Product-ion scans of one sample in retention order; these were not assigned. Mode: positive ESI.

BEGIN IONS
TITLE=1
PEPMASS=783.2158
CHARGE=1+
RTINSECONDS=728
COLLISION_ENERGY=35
365.155 42
381.141 8
441.017 100
745.099 15
END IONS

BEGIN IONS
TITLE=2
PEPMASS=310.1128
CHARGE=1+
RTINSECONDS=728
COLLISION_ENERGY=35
274.145 36
292.064 100
END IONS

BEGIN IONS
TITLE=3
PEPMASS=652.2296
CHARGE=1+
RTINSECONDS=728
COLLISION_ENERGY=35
292.330 27
310.200 100
505.221 26
541.121 37
556.210 6
634.217 6
END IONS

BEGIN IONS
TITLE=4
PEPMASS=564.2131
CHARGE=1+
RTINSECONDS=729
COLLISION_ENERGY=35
182.542 100
222.017 18
420.135 11
510.336 8
END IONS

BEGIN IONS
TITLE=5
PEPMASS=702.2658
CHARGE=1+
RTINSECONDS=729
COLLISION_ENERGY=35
371.155 100
612.055 60
END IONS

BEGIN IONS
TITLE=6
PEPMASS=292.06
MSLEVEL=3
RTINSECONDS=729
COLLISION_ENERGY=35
144.908 2
153.938 2
170.000 2
196.033 6
214.075 2
232.124 3
250.155 4
274.118 100
END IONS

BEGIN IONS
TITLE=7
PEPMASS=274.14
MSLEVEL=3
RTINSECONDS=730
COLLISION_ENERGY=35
121.015 7
134.143 2
135.908 6
145.073 3
150.082 1
151.054 4
151.957 3
153.995 9
160.257 1
166.986 62
168.987 2
170.178 11
172.005 4
178.003 6
178.992 46
182.016 1
184.099 8
185.256 4
186.202 5
195.988 19
197.041 57
202.283 1
208.024 5
209.803 3
212.127 1
214.096 39
215.081 49
220.006 3
226.104 19
228.169 1
232.108 30
238.033 12
256.005 100
END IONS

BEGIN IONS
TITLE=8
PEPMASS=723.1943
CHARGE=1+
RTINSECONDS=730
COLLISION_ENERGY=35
380.625 4
381.244 100
625.277 16
END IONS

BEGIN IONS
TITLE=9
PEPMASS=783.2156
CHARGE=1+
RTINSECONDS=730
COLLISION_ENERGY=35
364.829 43
441.333 100
686.682 26
END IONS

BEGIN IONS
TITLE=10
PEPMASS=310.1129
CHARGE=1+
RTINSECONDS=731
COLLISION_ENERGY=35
274.100 36
292.019 100
END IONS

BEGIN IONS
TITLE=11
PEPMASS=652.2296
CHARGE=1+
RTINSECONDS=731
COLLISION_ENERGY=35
274.135 31
290.979 48
310.195 80
386.918 100
487.806 22
542.733 40
END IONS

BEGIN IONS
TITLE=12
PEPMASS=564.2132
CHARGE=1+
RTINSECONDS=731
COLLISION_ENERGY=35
222.154 55
314.753 22
377.896 28
504.765 100
528.041 44
END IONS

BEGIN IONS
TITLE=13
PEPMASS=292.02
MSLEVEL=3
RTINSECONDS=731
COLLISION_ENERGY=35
144.960 3
154.083 2
170.074 3
178.015 1
196.078 6
214.002 2
232.090 5
250.125 6
274.139 100
END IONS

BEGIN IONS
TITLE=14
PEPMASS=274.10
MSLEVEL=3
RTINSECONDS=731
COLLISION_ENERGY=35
120.885 6
130.063 1
136.032 6
141.898 1
144.861 2
150.259 4
151.036 3
151.988 1
153.986 14
165.829 3
166.994 64
170.104 13
172.032 4
178.306 14
179.033 49
182.115 3
184.131 9
185.019 2
186.116 6
196.086 22
196.973 73
207.966 6
210.082 1
212.006 2
214.034 31
215.061 61
220.180 3
226.138 15
228.138 5
232.022 52
238.025 16
256.107 100
END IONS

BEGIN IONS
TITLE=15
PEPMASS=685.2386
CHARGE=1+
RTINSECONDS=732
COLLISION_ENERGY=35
303.799 6
306.833 3
324.773 26
341.836 7
342.936 100
450.385 3
485.839 3
486.964 23
504.793 16
613.227 5
631.416 2
648.904 13
666.299 13
667.112 52
668.116 7
END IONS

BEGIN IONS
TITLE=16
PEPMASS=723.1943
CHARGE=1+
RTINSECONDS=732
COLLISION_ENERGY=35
381.193 100
384.087 3
422.363 5
499.184 4
520.365 3
END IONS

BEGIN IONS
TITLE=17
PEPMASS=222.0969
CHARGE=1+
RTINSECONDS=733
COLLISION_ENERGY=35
186.085 2
203.979 100
END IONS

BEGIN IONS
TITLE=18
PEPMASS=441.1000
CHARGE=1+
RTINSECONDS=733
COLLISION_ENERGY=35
132.137 6
162.904 3
278.869 2
325.025 15
342.979 100
365.386 11
381.296 6
395.172 2
422.957 15
END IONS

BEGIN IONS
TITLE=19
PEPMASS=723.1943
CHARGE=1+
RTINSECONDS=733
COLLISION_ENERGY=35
253.073 100
381.336 89
382.273 19
383.045 63
END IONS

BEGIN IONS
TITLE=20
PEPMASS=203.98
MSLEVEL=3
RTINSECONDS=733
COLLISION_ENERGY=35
126.008 38
138.077 6
143.935 3
167.864 40
185.968 100
END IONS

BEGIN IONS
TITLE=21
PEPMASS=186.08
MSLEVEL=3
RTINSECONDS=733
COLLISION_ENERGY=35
138.056 55
143.936 7
159.512 5
167.875 100
END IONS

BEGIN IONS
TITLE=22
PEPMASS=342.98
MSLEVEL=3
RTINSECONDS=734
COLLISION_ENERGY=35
162.791 100
325.064 52
END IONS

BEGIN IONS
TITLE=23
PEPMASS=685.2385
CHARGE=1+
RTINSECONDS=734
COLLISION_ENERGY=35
222.047 2
289.059 2
324.996 43
342.873 83
404.195 5
486.755 15
487.484 5
504.978 25
556.523 2
648.745 44
649.428 3
666.942 100
670.604 12
END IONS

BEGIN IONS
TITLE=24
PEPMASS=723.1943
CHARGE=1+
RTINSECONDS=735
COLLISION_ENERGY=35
381.291 100
648.844 2
END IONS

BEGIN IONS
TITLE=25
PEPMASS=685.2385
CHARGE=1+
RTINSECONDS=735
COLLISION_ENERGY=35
325.266 42
344.106 100
363.000 58
424.902 49
465.049 51
587.878 77
649.705 54
668.115 19
END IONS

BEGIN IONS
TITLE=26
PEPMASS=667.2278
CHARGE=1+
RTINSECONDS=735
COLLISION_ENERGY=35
323.830 11
325.078 25
342.020 5
343.206 16
451.058 3
463.850 5
486.940 21
504.796 12
525.689 14
569.184 5
595.001 4
648.989 100
END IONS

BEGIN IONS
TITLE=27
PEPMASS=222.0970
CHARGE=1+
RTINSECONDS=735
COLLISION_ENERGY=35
186.060 1
204.001 100
END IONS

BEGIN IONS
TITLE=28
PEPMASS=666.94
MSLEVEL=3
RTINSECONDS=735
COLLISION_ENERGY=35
476.682 100
END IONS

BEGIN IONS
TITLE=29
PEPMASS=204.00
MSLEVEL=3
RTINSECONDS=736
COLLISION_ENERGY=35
125.922 38
138.046 4
144.001 2
167.939 36
185.970 100
END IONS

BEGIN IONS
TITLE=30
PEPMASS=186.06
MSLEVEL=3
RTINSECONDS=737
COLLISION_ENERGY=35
138.053 21
144.070 22
167.911 100
END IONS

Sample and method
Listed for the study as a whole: food metagenome, blank sample
MS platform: LTQ-FT (Thermo Fisher Scientific)
Sample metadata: organism: food metagenome; food: Liquid milk
Title: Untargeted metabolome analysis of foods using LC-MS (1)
